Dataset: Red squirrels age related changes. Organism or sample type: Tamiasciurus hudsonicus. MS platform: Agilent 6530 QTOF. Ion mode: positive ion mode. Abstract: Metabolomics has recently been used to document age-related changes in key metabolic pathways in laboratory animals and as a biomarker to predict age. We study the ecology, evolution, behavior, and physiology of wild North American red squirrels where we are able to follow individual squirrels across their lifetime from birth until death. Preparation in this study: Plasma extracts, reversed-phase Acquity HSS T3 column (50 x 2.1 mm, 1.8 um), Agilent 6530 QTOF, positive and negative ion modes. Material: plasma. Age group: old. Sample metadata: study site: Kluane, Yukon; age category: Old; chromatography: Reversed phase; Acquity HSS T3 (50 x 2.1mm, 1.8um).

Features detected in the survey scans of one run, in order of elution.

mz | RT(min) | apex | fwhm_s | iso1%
860.616 | 26.04 | 1.5e4 | 7 | 61
918.561 | 26.04 | 3.2e3 | 12 | 66
438.794 | 26.04 | 3.0e3 | 6 | 55
419.309 | 26.07 | 4.4e3 | 7 | 48
821.642 | 26.09 | 1.6e4 | 7 | -
798.635 | 26.09 | 1.3e4 | 9 | -
817.647 | 26.09 | 4.1e3 | 8 | -
824.625 | 26.11 | 5.7e3 | 6 | -
397.773 | 26.11 | 2.6e3 | 9 | 67
756.590 | 26.12 | 1.3e4 | 10 | 51
778.573 | 26.12 | 6.6e3 | 10 | 50
844.621 | 26.13 | 1.3e4 | 7 | 57
647.326 | 26.13 | 5.1e3 | 7 | 45
808.601 | 26.14 | 9.0e3 | 4 | -
409.773 | 26.14 | 4.3e3 | 6 | 46
802.587 | 26.15 | 1.1e4 | 5 | 55
603.506 | 26.15 | 8.1e3 | 4 | 36
648.590 | 26.15 | 4.2e3 | 7 | 49
886.624 | 26.16 | 6.4e3 | 7 | 61
848.643 | 26.16 | 2.7e3 | 12 | 63
864.646 | 26.19 | 7.6e3 | 10 | 53
594.582 | 26.20 | 1.5e4 | 5 | 45
329.243 | 26.20 | 1.0e4 | 6 | 42
576.571 | 26.20 | 9.3e3 | 5 | 43
714.453 | 26.20 | 4.5e3 | 7 | 61
760.585 | 26.20 | 2.9e3 | 17 | 53
650.573 | 26.21 | 5.8e3 | 7 | 50
337.273 | 26.21 | 3.5e3 | 5 | -
339.288 | 26.21 | 2.7e3 | 7 | -
709.503 | 26.21 | 2.7e3 | 6 | 61
664.588 | 26.22 | 1.4e4 | 7 | 48
619.530 | 26.22 | 1.0e4 | 6 | 46
699.472 | 26.22 | 5.5e3 | 6 | 54
758.575 | 26.22 | 4.2e3 | 42 | 58
675.452 | 26.22 | 4.0e3 | 5 | 44
703.490 | 26.22 | 3.8e3 | 6 | -
772.621 | 26.23 | 1.4e4 | 7 | 49
691.530 | 26.23 | 6.2e3 | 7 | 55
657.488 | 26.23 | 4.5e3 | 7 | -
768.583 | 26.24 | 4.2e3 | 7 | 53
707.572 | 26.24 | 2.7e3 | 6 | 45
770.605 | 26.24 | 1.6e4 | 7 | 49
569.369 | 26.24 | 1.6e4 | 6 | 37
706.578 | 26.24 | 5.6e3 | 6 | -
728.558 | 26.24 | 2.6e3 | 7 | 46
185.108 | 26.25 | 2.6e3 | 12 | -
794.604 | 26.26 | 9.7e3 | 8 | -
862.629 | 26.28 | 1.4e4 | 8 | 56
840.648 | 26.28 | 1.4e4 | 10 | 55
752.558 | 26.28 | 1.3e4 | 6 | 48
808.596 | 26.28 | 9.2e3 | 13 | -
653.480 | 26.29 | 1.4e4 | 6 | 42
384.763 | 26.29 | 4.5e3 | 6 | 64
834.646 | 26.29 | 4.3e3 | 8 | 74
420.792 | 26.29 | 2.9e3 | 9 | -
384.767 | 26.29 | 5.1e3 | 7 | 56
787.625 | 26.29 | 5.0e3 | 9 | -
813.668 | 26.29 | 3.1e3 | 10 | -
167.067 | 26.30 | 2.9e3 | 7 | -
868.679 | 26.31 | 3.4e3 | 7 | 62
744.589 | 26.33 | 5.4e3 | 7 | 52
290.927 | 26.34 | 2.7e3 | 51 | -
766.570 | 26.34 | 2.6e3 | 7 | 56
820.637 | 26.34 | 2.7e3 | 5 | -
665.518 | 26.35 | 8.5e3 | 6 | 50
616.547 | 26.35 | 2.9e3 | 4 | -
185.112 | 26.35 | 2.7e3 | 3 | -
74.097 | 26.36 | 3.1e3 | 13 | -
615.502 | 26.37 | 3.6e3 | 6 | -
660.561 | 26.37 | 3.6e3 | 6 | 48
837.646 | 26.37 | 3.0e3 | 6 | -
905.757 | 26.38 | 6.3e3 | 19 | -
475.310 | 26.38 | 2.9e3 | 27 | 39
907.768 | 26.39 | 3.7e3 | 13 | -
158.999 | 26.39 | 3.5e3 | 170 | -
182.971 | 26.39 | 6.8e3 | 146 | -
919.737 | 26.39 | 3.0e3 | 22 | 80
497.281 | 26.39 | 2.9e3 | 20 | 38
144.971 | 26.39 | 2.6e3 | 7 | -
906.760 | 26.40 | 3.8e3 | 21 | -
272.949 | 26.40 | 2.9e3 | 10 | -
881.752 | 26.40 | 2.9e3 | 14 | -
629.514 | 26.41 | 4.3e3 | 7 | 39
689.573 | 26.41 | 2.6e3 | 7 | 49
808.587 | 26.44 | 6.2e3 | 23 | -
854.579 | 26.45 | 2.9e3 | 9 | 57
406.795 | 26.46 | 9.1e3 | 8 | 52
605.315 | 26.46 | 8.4e3 | 8 | 48
868.597 | 26.46 | 3.3e3 | 9 | -
867.605 | 26.47 | 4.5e3 | 9 | -
415.784 | 26.47 | 3.6e3 | 9 | 60
803.125 | 26.47 | 2.7e3 | 6 | -
806.615 | 26.48 | 3.2e3 | 3 | 65
836.623 | 26.48 | 2.7e3 | 3 | -
877.614 | 26.48 | 2.7e3 | 8 | -
915.564 | 26.48 | 2.6e3 | 9 | -
846.633 | 26.49 | 5.7e3 | 9 | 55
807.136 | 26.49 | 2.6e3 | 5 | -
824.647 | 26.49 | 6.9e3 | 8 | 64
442.811 | 26.49 | 3.5e3 | 7 | 58
805.597 | 26.49 | 3.0e3 | 9 | 50
422.298 | 26.49 | 2.9e3 | 9 | 55
871.611 | 26.49 | 2.8e3 | 9 | -
779.101 | 26.50 | 3.1e3 | 5 | 80
864.625 | 26.50 | 3.1e3 | 14 | -
385.772 | 26.51 | 9.4e3 | 7 | 53
882.589 | 26.51 | 7.8e3 | 8 | 70
591.498 | 26.52 | 4.5e3 | 7 | 40
782.598 | 26.53 | 7.7e3 | 9 | 61
804.586 | 26.54 | 5.0e3 | 6 | -
629.513 | 26.55 | 2.8e3 | 4 | 45
780.577 | 26.57 | 4.7e3 | 11 | 51
995.656 | 26.57 | 4.3e3 | 6 | 74
414.795 | 26.57 | 2.9e3 | 8 | 52
619.295 | 26.57 | 2.8e3 | 14 | 44
870.593 | 26.58 | 2.7e3 | 11 | -
431.806 | 26.61 | 2.7e3 | 9 | 28
436.305 | 26.62 | 5.4e3 | 7 | -
434.305 | 26.62 | 4.2e3 | 9 | -
435.305 | 26.63 | 1.0e4 | 7 | 58
838.663 | 26.63 | 6.5e3 | 9 | -
954.602 | 26.63 | 2.9e3 | 9 | 90
887.608 | 26.63 | 2.6e3 | 14 | -
908.605 | 26.64 | 1.4e4 | 8 | 73
832.647 | 26.64 | 6.6e3 | 6 | 93
903.644 | 26.64 | 4.0e3 | 8 | 64
897.637 | 26.64 | 4.0e3 | 9 | -
898.613 | 26.64 | 3.5e3 | 7 | 65
436.805 | 26.64 | 2.7e3 | 9 | -
893.624 | 26.66 | 6.3e3 | 9 | 68
935.588 | 26.66 | 2.9e3 | 10 | 74
691.528 | 26.68 | 9.3e3 | 11 | 49
870.612 | 26.68 | 2.9e3 | 7 | -
822.636 | 26.69 | 3.7e3 | 12 | 54
852.681 | 26.70 | 5.3e3 | 4 | -
888.639 | 26.70 | 4.9e3 | 6 | 64
756.589 | 26.70 | 4.4e3 | 7 | 58
850.632 | 26.71 | 4.2e3 | 7 | 62
866.659 | 26.71 | 4.1e3 | 10 | 60
828.647 | 26.73 | 4.0e3 | 9 | 66
668.583 | 26.74 | 9.0e3 | 5 | 41
147.954 | 26.74 | 3.0e3 | 176 | -
788.639 | 26.74 | 2.8e3 | 8 | 58
820.664 | 26.74 | 1.2e4 | 7 | 56
717.551 | 26.74 | 2.6e3 | 13 | 62
185.109 | 26.75 | 2.8e3 | 28 | -
822.653 | 26.77 | 3.6e3 | 9 | -
905.762 | 26.77 | 3.6e3 | 46 | 68
908.766 | 26.77 | 2.9e3 | 7 | -
691.517 | 26.78 | 2.8e3 | 4 | -
612.557 | 26.79 | 1.0e4 | 6 | 45
626.571 | 26.79 | 3.9e3 | 6 | -
577.519 | 26.79 | 1.5e4 | 6 | 45
641.598 | 26.79 | 6.2e3 | 4 | -
317.242 | 26.79 | 5.3e3 | 7 | 39
633.491 | 26.79 | 2.9e3 | 8 | -
139.982 | 26.79 | 2.8e3 | 52 | -
774.615 | 26.82 | 3.4e3 | 9 | 60
427.801 | 26.84 | 6.7e3 | 12 | 53
619.300 | 26.84 | 2.6e3 | 8 | 58
824.651 | 26.84 | 5.5e3 | 10 | 60
846.643 | 26.84 | 4.5e3 | 8 | 54
608.598 | 26.84 | 3.2e3 | 8 | 44
896.593 | 26.84 | 3.2e3 | 12 | -
655.528 | 26.84 | 2.7e3 | 7 | 53
630.580 | 26.86 | 1.1e4 | 7 | 47
188.979 | 26.86 | 2.8e3 | 86 | -
782.602 | 26.87 | 7.8e3 | 9 | 49
919.736 | 26.89 | 3.8e3 | 27 | 69
804.588 | 26.89 | 3.5e3 | 8 | 64
290.930 | 26.89 | 2.7e3 | 15 | -
666.640 | 26.92 | 4.8e3 | 7 | -
721.574 | 26.93 | 3.0e3 | 21 | 67
822.637 | 26.94 | 8.1e3 | 8 | 53
800.654 | 26.95 | 9.7e3 | 9 | 58
758.604 | 26.96 | 1.3e4 | 8 | 53
780.582 | 26.96 | 5.4e3 | 8 | 55
398.780 | 26.97 | 3.9e3 | 7 | 54
185.988 | 26.97 | 3.2e3 | 103 | -
850.673 | 26.99 | 6.2e3 | 9 | 64
840.694 | 27.01 | 2.9e3 | 7 | 41
176.953 | 27.02 | 5.1e3 | 90 | -
167.068 | 27.02 | 3.1e3 | 54 | -
656.594 | 27.05 | 3.6e3 | 7 | 56
812.573 | 27.05 | 3.0e3 | 6 | -
789.676 | 27.06 | 4.0e3 | 8 | -
601.340 | 27.08 | 7.2e3 | 6 | 37
843.670 | 27.08 | 3.0e3 | 13 | -
758.222 | 27.09 | 4.9e3 | 7 | 76
759.220 | 27.09 | 3.8e3 | 7 | -
763.180 | 27.09 | 5.4e3 | 7 | 67
621.545 | 27.09 | 3.7e3 | 7 | 48
339.290 | 27.10 | 7.4e3 | 7 | 28
659.503 | 27.10 | 4.4e3 | 11 | 56
716.470 | 27.10 | 4.4e3 | 7 | 59
842.663 | 27.10 | 4.1e3 | 11 | 63
705.500 | 27.10 | 3.9e3 | 7 | 56
330.250 | 27.11 | 1.1e4 | 8 | 43
652.587 | 27.11 | 7.2e3 | 8 | 52
701.488 | 27.11 | 5.0e3 | 7 | 72
677.464 | 27.11 | 3.3e3 | 5 | 51
677.470 | 27.12 | 3.2e3 | 8 | 52
693.543 | 27.13 | 1.2e4 | 8 | 48
662.571 | 27.14 | 2.6e3 | 9 | 53
185.109 | 27.15 | 2.8e3 | 25 | -
896.608 | 27.19 | 3.1e3 | 7 | 67
838.672 | 27.20 | 2.7e3 | 5 | -
420.319 | 27.20 | 1.2e4 | 8 | 50
837.679 | 27.21 | 3.5e3 | 8 | -
815.699 | 27.22 | 5.1e3 | 8 | 58
667.592 | 27.24 | 3.9e3 | 7 | -
214.987 | 27.25 | 3.6e3 | 239 | -
144.972 | 27.25 | 2.6e3 | 18 | -
290.930 | 27.28 | 3.0e3 | 11 | -
631.530 | 27.29 | 2.9e3 | 9 | -
646.572 | 27.30 | 2.5e3 | 6 | -
753.469 | 27.32 | 3.4e3 | 7 | -
305.018 | 27.33 | 3.0e3 | 34 | -
866.664 | 27.34 | 6.4e3 | 10 | 58
272.949 | 27.34 | 2.9e3 | 98 | -
827.701 | 27.35 | 5.5e3 | 14 | 59
888.646 | 27.35 | 3.0e3 | 9 | -
440.809 | 27.43 | 4.3e3 | 8 | -
842.665 | 27.45 | 1.3e4 | 9 | 57
864.648 | 27.45 | 6.6e3 | 9 | 54
812.688 | 27.45 | 3.2e3 | 6 | 67
441.310 | 27.45 | 2.6e3 | 10 | 33
185.109 | 27.47 | 2.9e3 | 19 | -
676.623 | 27.48 | 1.5e4 | 8 | 48
654.639 | 27.49 | 4.3e3 | 9 | 60
673.592 | 27.50 | 3.0e3 | 16 | -
892.679 | 27.53 | 2.6e3 | 9 | -
631.529 | 27.55 | 9.7e3 | 7 | 43
290.930 | 27.55 | 2.7e3 | 27 | -
139.982 | 27.55 | 2.7e3 | 33 | -
629.554 | 27.55 | 2.7e3 | 10 | 53
604.603 | 27.59 | 1.1e4 | 8 | 48
667.670 | 27.60 | 3.9e3 | 8 | 54
868.680 | 27.64 | 4.8e3 | 11 | 65
185.109 | 27.67 | 2.9e3 | 14 | -
890.660 | 27.69 | 3.2e3 | 14 | 55
827.700 | 27.70 | 2.9e3 | 24 | -
719.560 | 27.70 | 4.4e3 | 8 | -
602.370 | 27.71 | 2.7e3 | 13 | -
610.352 | 27.74 | 3.2e3 | 14 | 67
305.018 | 27.75 | 2.9e3 | 32 | -
630.617 | 27.81 | 7.2e3 | 7 | 52
693.680 | 27.81 | 3.1e3 | 8 | 58
648.629 | 27.82 | 1.4e4 | 8 | 48
694.548 | 27.82 | 3.0e3 | 8 | 36
693.545 | 27.85 | 5.4e3 | 10 | -
760.618 | 27.86 | 3.8e3 | 14 | 59
657.545 | 27.90 | 3.7e3 | 9 | -
185.110 | 27.91 | 2.7e3 | 4 | -
188.979 | 27.96 | 2.8e3 | 128 | -
185.113 | 27.96 | 2.6e3 | 3 | -
910.621 | 27.97 | 5.1e3 | 6 | 78
427.327 | 27.98 | 1.5e4 | 10 | 53
895.645 | 27.98 | 5.0e3 | 7 | 62
838.171 | 27.98 | 2.6e3 | 7 | -
896.641 | 28.00 | 2.9e3 | 5 | -
904.820 | 28.05 | 2.6e3 | 20 | -
619.527 | 28.05 | 1.6e4 | 7 | 45
633.508 | 28.06 | 4.9e3 | 8 | -
185.111 | 28.13 | 2.9e3 | 27 | -
907.773 | 28.15 | 1.6e4 | 126 | 65
841.713 | 28.15 | 3.2e3 | 14 | 67
670.565 | 28.20 | 1.7e4 | 71 | -
685.580 | 28.20 | 2.9e3 | 38 | -
646.611 | 28.24 | 7.6e3 | 8 | 48
695.562 | 28.24 | 5.9e3 | 10 | 50
882.760 | 28.25 | 1.3e4 | 103 | -
167.069 | 28.28 | 3.5e3 | 71 | 20
905.764 | 28.30 | 2.8e3 | 4 | -
633.508 | 28.32 | 1.6e4 | 8 | 45
672.579 | 28.34 | 9.7e3 | 23 | -
690.637 | 28.37 | 1.5e4 | 8 | 49
668.649 | 28.40 | 5.9e3 | 8 | -
331.259 | 28.45 | 2.7e3 | 7 | 48
640.588 | 28.45 | 3.5e3 | 8 | 48
305.019 | 28.45 | 3.0e3 | 23 | -
605.551 | 28.46 | 5.2e3 | 9 | 50
618.619 | 28.50 | 6.9e3 | 9 | 51
847.588 | 28.50 | 4.7e3 | 8 | 70
636.630 | 28.52 | 1.1e4 | 9 | 55
844.680 | 28.55 | 3.2e3 | 14 | 65
185.111 | 28.60 | 2.8e3 | 18 | -
684.627 | 28.72 | 4.1e3 | 9 | -
685.607 | 28.73 | 3.3e3 | 7 | -
659.528 | 28.76 | 7.5e3 | 9 | 44
305.019 | 28.80 | 2.8e3 | 12 | -
687.557 | 28.83 | 2.8e3 | 63 | -
147.954 | 28.85 | 2.6e3 | 31 | -
685.582 | 28.88 | 2.7e3 | 8 | -
903.745 | 28.90 | 6.8e3 | 71 | -
674.593 | 28.90 | 4.2e3 | 62 | -
904.757 | 28.95 | 4.6e3 | 73 | -
695.583 | 28.95 | 2.8e3 | 22 | -
829.712 | 28.96 | 3.4e3 | 16 | 61
629.549 | 28.99 | 3.7e3 | 10 | 46
674.609 | 29.21 | 3.6e3 | 12 | -
660.627 | 29.27 | 3.4e3 | 10 | 63
921.752 | 29.28 | 2.9e3 | 31 | -
870.697 | 29.35 | 5.0e3 | 12 | 62
305.020 | 29.38 | 2.8e3 | 8 | -
629.549 | 29.41 | 5.9e3 | 9 | 57
674.598 | 29.43 | 3.1e3 | 9 | -
685.566 | 29.49 | 3.6e3 | 35 | -
305.020 | 29.50 | 3.0e3 | 3 | -
651.649 | 29.59 | 9.7e3 | 10 | 25
632.634 | 29.60 | 1.1e4 | 10 | 45
703.566 | 29.60 | 3.5e3 | 13 | 51
695.700 | 29.61 | 3.7e3 | 6 | 57
305.020 | 29.62 | 2.7e3 | 4 | -
698.628 | 29.72 | 4.4e3 | 14 | -
